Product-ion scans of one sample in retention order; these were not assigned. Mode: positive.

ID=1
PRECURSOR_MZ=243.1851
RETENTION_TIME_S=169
Product m/z,rel_int
56.930,7
74.934,9
95.084,8
101.017,4
101.135,7
101.996,8
102.092,100
102.116,10
103.096,18
110.093,10
118.041,11
123.117,45
128.108,19
129.938,5
136.905,8
136.936,8

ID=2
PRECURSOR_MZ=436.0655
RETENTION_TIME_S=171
Product m/z,rel_int
89.031,13
93.105,18
94.058,13
95.022,12
121.004,18
126.014,51
127.018,40
138.016,13
138.058,14
140.021,16
142.005,38
144.014,15
149.037,17
152.031,14
153.025,13
166.031,51
175.148,12
179.050,17
181.019,20
182.028,14
183.034,26
200.036,17
208.053,15
209.013,31
210.020,100
210.053,17
212.013,13
228.046,13
248.880,13
269.067,12
274.969,15
285.068,20
305.004,13
313.059,28
314.070,18
315.058,15

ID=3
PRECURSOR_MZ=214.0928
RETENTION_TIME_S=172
Product m/z,rel_int
101.923,35
116.938,16
116.977,29
123.020,36
133.079,21
136.073,27
153.027,28
156.961,28
169.070,35
171.108,18
181.070,25
182.083,17
195.088,26
195.094,18
195.106,31
197.108,100
198.108,30
199.145,6

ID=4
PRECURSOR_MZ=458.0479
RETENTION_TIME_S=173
Product m/z,rel_int
99.862,9
128.026,10
149.005,25
149.996,11
150.043,13
161.970,12
163.982,11
171.147,14
181.012,13
183.037,15
204.013,9
206.008,9
206.806,16
217.006,17
218.999,10
221.009,10
229.022,11
231.002,14
232.005,100
233.006,15
233.993,25
247.995,9
249.005,17
250.003,10
257.979,15
258.843,11
285.002,12
288.808,13
292.046,30
293.059,12
294.898,10
307.049,12
318.995,13
378.090,9
379.082,11
435.229,9

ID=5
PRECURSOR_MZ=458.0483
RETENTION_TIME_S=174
Product m/z,rel_int
48.974,4
114.984,6
123.020,4
136.952,5
139.082,5
147.992,8
149.002,18
149.032,5
150.045,4
166.043,4
183.040,6
190.918,5
194.812,4
204.007,7
207.883,6
221.011,8
223.006,5
226.011,5
227.017,4
232.002,100
233.002,17
234.004,7
249.006,25
250.009,6
273.933,5
290.051,7
291.082,5
292.045,25
293.047,6
294.046,5
307.056,11
313.053,5
359.272,4
378.088,10
380.095,6
387.966,5

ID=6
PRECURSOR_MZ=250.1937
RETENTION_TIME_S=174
Product m/z,rel_int
83.964,9
95.090,35
99.031,35
101.021,24
102.094,100
102.108,14
103.062,34
106.027,40
115.897,31
116.108,76
119.117,31
120.056,73
120.088,24
121.980,19
123.116,76
124.120,38
126.016,20
128.109,34
129.111,42
131.046,34
132.059,36
142.133,30
145.062,26
147.081,66
149.962,25
153.194,7
163.058,41
171.110,40
202.102,29

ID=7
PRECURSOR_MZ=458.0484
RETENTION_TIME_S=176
Product m/z,rel_int
66.068,7
79.985,6
107.039,14
126.007,5
127.019,6
147.995,14
149.003,10
150.011,6
166.034,5
166.949,5
203.766,6
205.018,9
210.022,5
221.010,6
221.089,6
224.014,6
227.020,9
230.999,8
231.965,5
232.002,100
232.995,14
233.991,9
249.004,40
250.004,10
292.046,48
293.051,10
294.048,9
308.023,6
313.062,7
314.024,6
314.059,6
326.028,11
335.023,5
378.084,18
379.094,11
405.976,7

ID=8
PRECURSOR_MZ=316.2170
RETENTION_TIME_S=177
Product m/z,rel_int
48.957,8
90.050,8
91.060,8
95.089,14
97.984,7
98.059,7
101.023,6
102.092,100
103.093,8
105.041,8
115.042,23
119.090,13
123.084,6
123.115,18
124.120,12
126.054,8
139.014,7
142.126,9
183.932,6
202.105,7
203.110,11
206.097,7
218.037,7
218.960,7
221.056,6
227.092,8
233.082,6
278.847,8
282.963,7
283.945,7

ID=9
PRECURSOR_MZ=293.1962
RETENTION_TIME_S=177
Product m/z,rel_int
55.892,68
102.092,40
103.098,48
123.115,51
124.121,57
125.004,10
127.037,38
128.109,60
131.098,32
143.072,34
145.050,90
147.056,36
150.926,45
151.007,51
155.002,29
156.969,29
160.134,43
186.965,38
198.971,47
202.106,100
218.116,41
228.122,41
231.865,30
284.187,45

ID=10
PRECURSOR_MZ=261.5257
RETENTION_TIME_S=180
Product m/z,rel_int
77.976,12
95.084,26
98.876,15
99.044,28
102.093,87
102.916,16
105.096,22
111.097,25
114.066,22
116.107,100
117.102,26
123.121,73
123.142,27
128.105,30
142.129,20
145.049,27
150.946,22
162.079,18
182.031,16
186.076,27
198.926,18
202.109,59
231.871,26
244.940,20
245.148,30

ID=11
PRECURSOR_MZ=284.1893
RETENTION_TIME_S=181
Product m/z,rel_int
99.045,54
102.028,22
102.089,62
105.953,23
108.092,27
121.103,43
123.117,23
124.122,28
126.058,24
131.004,19
139.040,15
143.089,24
145.050,72
145.859,9
156.102,14
162.074,23
194.060,26
198.040,25
202.107,100
202.150,18
202.793,9
203.116,31
203.880,5
215.125,22
227.137,14
228.119,20
236.871,6
245.759,8

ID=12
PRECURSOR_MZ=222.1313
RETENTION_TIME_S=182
Product m/z,rel_int
89.097,24
89.975,23
126.041,27
128.064,28
134.968,21
136.078,23
138.969,24
158.170,22
159.090,7
164.952,24
165.067,8
176.071,25
178.071,36
189.077,24
190.076,27
191.094,28
197.142,16
202.093,24
204.093,27
205.102,100

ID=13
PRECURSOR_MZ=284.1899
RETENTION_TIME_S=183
Product m/z,rel_int
78.942,8
85.974,9
91.901,8
95.083,13
99.045,12
101.027,17
102.094,29
105.125,9
110.092,7
114.117,10
115.069,9
121.100,7
123.116,40
125.023,8
125.840,8
126.056,13
128.104,8
129.963,10
143.095,23
144.067,7
145.050,100
147.052,8
156.097,7
162.081,16
170.083,7
184.109,7
191.014,9
191.061,7
194.815,8
198.934,8
202.108,56
203.109,15
228.125,21

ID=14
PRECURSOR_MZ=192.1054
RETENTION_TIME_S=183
Product m/z,rel_int
67.077,21
68.048,29
75.902,23
106.065,12
108.083,37
120.080,21
121.048,21
122.057,23
123.969,5
130.063,17
131.063,20
133.966,20
134.028,34
134.060,100
138.168,20
139.073,25
150.091,42
164.075,26
168.925,21
174.091,14
181.081,27
192.102,80

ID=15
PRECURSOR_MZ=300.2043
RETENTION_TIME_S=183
Product m/z,rel_int
99.045,82
102.092,80
115.043,36
116.108,27
123.075,40
123.117,47
145.044,58
146.064,36
159.067,52
167.073,44
194.910,40
201.068,34
202.109,100
202.158,35
205.109,31
216.122,42
217.124,37
227.146,47
228.125,41

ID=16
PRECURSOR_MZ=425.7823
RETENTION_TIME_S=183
Product m/z,rel_int
91.054,21
105.131,29
108.988,19
123.119,42
129.071,19
140.140,30
143.095,26
145.049,18
156.103,26
162.076,20
184.132,60
193.135,25
201.876,21
201.915,21
202.108,100
202.136,20
202.181,20
203.111,18
225.171,26
227.143,22
228.110,18
234.177,18
245.150,20
246.153,17
283.121,18
284.177,37
285.184,17
286.190,34
297.693,20
298.195,21
309.820,18
323.228,19
324.217,34
326.234,22
350.247,22
403.245,18

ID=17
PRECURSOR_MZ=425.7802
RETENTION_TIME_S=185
Product m/z,rel_int
99.974,25
111.103,35
120.054,29
123.120,23
140.962,29
143.101,39
145.048,37
156.097,27
170.081,27
184.135,41
187.014,31
202.104,100
202.810,25
203.116,35
203.224,23
207.052,30
215.009,26
227.149,33
228.132,44
228.905,23
245.153,29
269.044,31
284.186,31
286.177,26
297.683,28
297.869,26
324.228,29
324.923,28
331.232,25
350.238,25
350.961,25
361.279,27
384.727,45
399.167,27
402.219,24
424.222,24

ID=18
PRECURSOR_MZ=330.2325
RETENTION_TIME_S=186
Product m/z,rel_int
56.020,18
65.000,19
95.084,24
116.107,100
136.819,25
198.875,17
208.113,25
315.002,16

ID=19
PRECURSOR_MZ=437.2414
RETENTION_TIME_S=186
Product m/z,rel_int
168.987,18
188.859,10
217.071,9
222.910,22
246.134,24
247.898,30
249.955,15
271.102,16
291.864,18
303.162,15
316.930,18
317.380,5
335.010,10
358.232,16
396.218,17
423.108,13
435.346,19
437.242,100

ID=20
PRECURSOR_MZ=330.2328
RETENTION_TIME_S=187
Product m/z,rel_int
47.906,5
83.023,5
86.059,4
88.909,4
95.086,6
96.854,7
108.097,6
110.092,6
110.922,4
115.041,33
115.862,5
116.108,100
116.902,2
117.112,5
123.119,19
129.014,4
133.056,6
140.917,4
142.122,6
143.993,3
155.129,3
163.967,5
202.105,5
217.003,6
222.877,6
223.008,5
225.051,3
253.111,4
255.161,5
330.229,4

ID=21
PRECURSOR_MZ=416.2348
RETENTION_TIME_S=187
Product m/z,rel_int
87.971,24
88.099,3
99.052,21
99.096,16
102.094,29
115.041,30
121.100,31
123.073,27
123.119,26
124.122,11
140.140,22
148.998,32
159.068,38
178.967,13
183.120,26
202.105,38
210.881,43
215.976,29
216.126,100
217.130,18
217.993,14
227.056,30
233.875,24
238.214,3
242.141,30
250.991,35
263.122,24
296.976,19
298.198,16
301.849,31
312.083,19
339.226,26
385.246,22

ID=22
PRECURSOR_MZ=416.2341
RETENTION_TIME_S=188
Product m/z,rel_int
71.052,12
87.986,13
95.088,13
98.059,14
99.043,47
101.021,12
102.092,11
116.038,13
119.035,12
123.115,32
126.005,10
144.067,24
145.049,21
145.067,11
154.198,14
158.078,13
159.066,48
159.088,14
160.081,13
160.923,15
176.091,14
186.818,17
202.109,45
202.139,11
208.107,12
216.121,100
217.124,14
218.129,11
228.110,11
242.149,12
246.924,12
268.998,14
276.833,12
277.045,14
339.912,15
344.884,16

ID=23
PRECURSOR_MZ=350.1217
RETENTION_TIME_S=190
Product m/z,rel_int
52.042,39
59.027,21
102.092,34
108.074,29
114.042,38
115.914,26
117.108,25
126.059,24
127.055,32
128.055,49
132.052,46
142.977,26
143.095,83
157.078,25
160.044,100
175.077,9
191.089,34
194.835,18
202.111,30
205.087,34
215.108,29
216.122,37
222.907,24
247.153,27
247.241,5
258.897,29
324.210,27
327.220,24
345.221,16

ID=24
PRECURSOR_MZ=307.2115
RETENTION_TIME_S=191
Product m/z,rel_int
71.026,12
95.072,12
97.131,9
99.046,29
101.001,9
101.021,11
102.093,22
107.846,10
112.129,10
115.040,42
115.918,9
116.083,13
116.109,100
117.111,13
121.101,12
123.117,58
124.120,16
142.120,11
145.051,57
145.975,10
148.135,11
159.064,55
159.864,11
162.077,12
167.004,12
172.914,12
184.121,12
198.186,12
200.135,15
202.108,45
203.111,11
216.123,14
216.183,15
264.901,9
284.190,10

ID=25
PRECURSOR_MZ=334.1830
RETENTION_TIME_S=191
Product m/z,rel_int
70.893,10
72.957,14
95.883,10
106.067,17
111.906,17
115.041,14
116.043,11
120.057,100
121.060,17
121.884,5
122.056,24
123.055,2
123.116,27
146.071,24
147.081,17
157.078,13
158.058,8
160.051,13
201.093,12
215.085,14
217.062,10
222.120,4
222.901,11
233.106,14
261.112,10
263.979,19
276.893,13
298.814,12

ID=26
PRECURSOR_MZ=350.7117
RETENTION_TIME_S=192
Product m/z,rel_int
95.028,38
98.886,30
99.043,71
103.058,27
104.050,29
114.017,23
114.037,100
115.041,49
116.025,33
123.117,34
124.957,23
128.051,27
134.056,28
136.889,38
137.984,21
142.117,19
143.094,84
144.065,25
145.052,64
159.078,30
160.044,63
161.057,29
161.075,38
162.038,24
176.978,33
202.113,77
203.113,43
207.101,26
216.087,18
217.121,26
219.931,34
267.161,23
272.894,19
300.923,21
323.228,23
324.235,35

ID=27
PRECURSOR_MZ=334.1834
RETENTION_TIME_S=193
Product m/z,rel_int
52.966,13
68.969,13
101.952,21
106.062,13
108.094,16
110.098,17
114.038,14
118.069,18
120.057,100
121.061,16
122.054,29
123.119,37
126.054,13
128.053,12
132.086,18
134.949,16
145.053,21
145.079,20
146.075,13
148.079,12
156.065,13
160.053,20
173.082,15
178.079,11
185.008,14
194.102,20
202.107,23
205.107,10
209.016,20
211.915,24
216.119,14
233.106,14
246.128,14
263.142,13
306.128,12
324.245,20

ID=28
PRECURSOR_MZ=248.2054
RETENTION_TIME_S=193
Product m/z,rel_int
77.018,10
91.033,6
91.079,6
102.128,15
103.056,20
106.062,13
107.047,9
108.051,18
109.086,12
121.098,14
131.045,11
132.052,15
139.127,7
145.054,18
147.080,100
148.086,14
209.010,17
245.045,17
246.215,16

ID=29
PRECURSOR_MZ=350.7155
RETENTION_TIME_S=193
Product m/z,rel_int
58.072,25
99.045,18
109.017,26
114.039,49
123.118,27
133.058,17
140.143,22
142.032,34
145.050,29
158.839,24
160.042,100
160.938,9
161.049,15
162.074,27
191.084,26
202.109,48
203.076,22
208.131,10
216.116,28
225.870,20
236.087,21
238.971,23
242.141,15
279.190,20
281.132,23
287.103,16

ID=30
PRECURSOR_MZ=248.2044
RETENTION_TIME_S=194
Product m/z,rel_int
57.990,48
91.060,60
102.128,36
103.058,54
104.060,45
107.052,46
108.055,52
114.033,48
116.060,53
117.076,44
118.041,28
119.081,35
120.086,47
121.118,21
123.078,16
128.064,51
131.082,50
132.057,45
145.002,44
147.082,100
147.151,46
148.033,14
148.078,95
148.130,11
160.041,48
246.087,33

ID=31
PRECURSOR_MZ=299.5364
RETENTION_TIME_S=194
Product m/z,rel_int
58.057,33
95.024,39
101.029,37
109.900,61
115.039,27
117.016,27
123.118,69
143.095,49
145.053,30
170.099,32
180.090,40
183.088,34
194.113,26
197.150,18
201.011,16
201.071,42
202.108,100
203.085,37
204.096,34
205.095,55
207.924,36
210.099,28
229.124,32
242.222,25
284.180,23
297.083,35

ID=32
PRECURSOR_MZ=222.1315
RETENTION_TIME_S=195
Product m/z,rel_int
46.969,6
71.887,5
72.058,6
89.054,7
109.032,6
113.908,5
116.062,7
122.042,8
127.052,11
128.062,7
130.065,6
139.155,5
146.069,6
146.986,6
155.007,7
155.059,6
162.130,7
165.071,18
176.079,5
177.067,17
177.973,8
178.077,37
179.082,5
180.098,7
181.106,6
189.071,36
190.077,10
190.110,7
191.014,7
191.088,18
202.076,26
203.087,47
204.094,43
205.101,100
206.106,21
207.100,9

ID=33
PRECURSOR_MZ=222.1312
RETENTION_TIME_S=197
Product m/z,rel_int
56.952,4
81.944,4
88.048,4
97.117,4
99.954,4
103.058,6
104.077,3
116.051,4
127.056,14
128.061,5
131.070,3
133.028,3
144.084,4
145.068,4
153.063,4
155.063,7
160.825,4
165.070,24
166.071,4
175.030,3
178.078,23
178.925,4
179.086,15
180.088,5
187.071,4
189.072,27
190.078,28
191.078,9
193.106,5
202.078,14
203.086,66
204.091,50
205.101,100
206.102,16
207.153,3
222.130,3

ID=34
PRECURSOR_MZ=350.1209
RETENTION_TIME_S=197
Product m/z,rel_int
102.102,43
114.037,35
115.043,26
126.009,32
142.041,18
145.050,21
146.056,27
149.074,24
152.065,22
160.041,100
161.042,35
175.022,29
202.125,26
203.108,38
270.872,21
315.981,29
318.022,22
331.257,29
347.202,26
348.200,21

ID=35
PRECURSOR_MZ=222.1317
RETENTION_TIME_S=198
Product m/z,rel_int
51.047,2
67.010,2
76.010,2
89.975,3
91.124,2
96.858,2
102.888,2
103.054,5
127.054,11
127.075,2
128.063,8
130.064,3
131.082,2
145.062,2
154.134,3
155.059,3
165.070,26
166.068,7
168.150,2
176.065,3
177.068,5
178.078,30
179.084,8
189.070,19
190.077,41
191.082,4
192.092,4
202.076,24
203.085,53
203.147,3
204.092,61
204.789,2
205.057,3
205.100,100
206.103,11
207.108,4

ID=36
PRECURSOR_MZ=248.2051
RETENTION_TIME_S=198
Product m/z,rel_int
73.056,11
82.072,11
84.988,5
91.061,11
102.130,13
107.049,22
117.076,10
119.086,26
127.059,12
128.063,12
129.070,28
131.052,10
132.058,56
142.980,17
146.066,10
146.100,9
147.081,100
148.081,28
149.130,9
152.948,13
153.090,5
154.992,9
155.059,9
156.080,15
158.128,7
159.133,16
161.889,3
173.045,11
178.074,9
183.994,7
188.058,14
194.945,5
201.856,8
202.110,10
203.085,11

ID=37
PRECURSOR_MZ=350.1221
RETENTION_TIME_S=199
Product m/z,rel_int
53.007,35
62.017,24
64.058,6
87.964,11
102.102,23
114.038,71
136.975,20
142.029,19
143.959,26
145.074,23
150.081,6
160.043,100
161.034,15
162.048,28
162.076,13
172.817,15
174.052,28
186.924,34
191.089,29
192.083,41
202.102,16
214.953,16
223.002,26
230.941,28
239.094,33
286.055,20
288.920,17
347.224,17

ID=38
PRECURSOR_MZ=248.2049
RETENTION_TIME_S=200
Product m/z,rel_int
72.090,9
91.056,9
92.056,6
94.048,7
104.060,5
107.050,21
108.050,6
112.925,6
118.064,6
119.046,9
119.085,40
123.119,7
127.056,6
128.063,13
129.070,11
131.047,6
132.059,50
133.058,7
136.073,7
145.063,9
146.080,8
147.081,100
148.086,19
155.054,7
187.055,8
201.059,6

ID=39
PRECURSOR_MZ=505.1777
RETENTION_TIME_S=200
Product m/z,rel_int
91.872,27
98.959,20
136.922,20
149.088,31
202.102,24
204.113,35
209.996,51
219.986,41
220.110,21
221.003,21
221.103,31
221.993,22
222.127,20
223.136,20
234.802,23
239.091,27
242.944,29
284.054,72
286.040,37
299.785,17
302.059,100
303.050,21
304.115,20
311.844,21
312.059,66
313.061,22
346.890,19
347.992,19
362.986,27
376.854,24
379.827,30
404.789,20
442.819,22
445.066,21
482.857,27
505.174,22

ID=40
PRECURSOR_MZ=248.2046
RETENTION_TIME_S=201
Product m/z,rel_int
79.071,8
90.866,7
90.949,7
91.056,12
92.061,6
93.086,6
93.979,6
96.006,8
102.127,11
105.074,8
107.048,31
108.054,7
115.055,12
117.072,8
119.084,33
127.059,7
128.060,17
128.074,8
129.066,15
131.051,13
131.839,9
132.057,26
145.065,6
147.081,100
148.085,13
149.984,7
157.078,8
160.041,6
204.141,7

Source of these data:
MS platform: maXis
Run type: standard
Dose: 10 µM
Extract: methanol
Dataset: NIH Pharmacologically Active Library
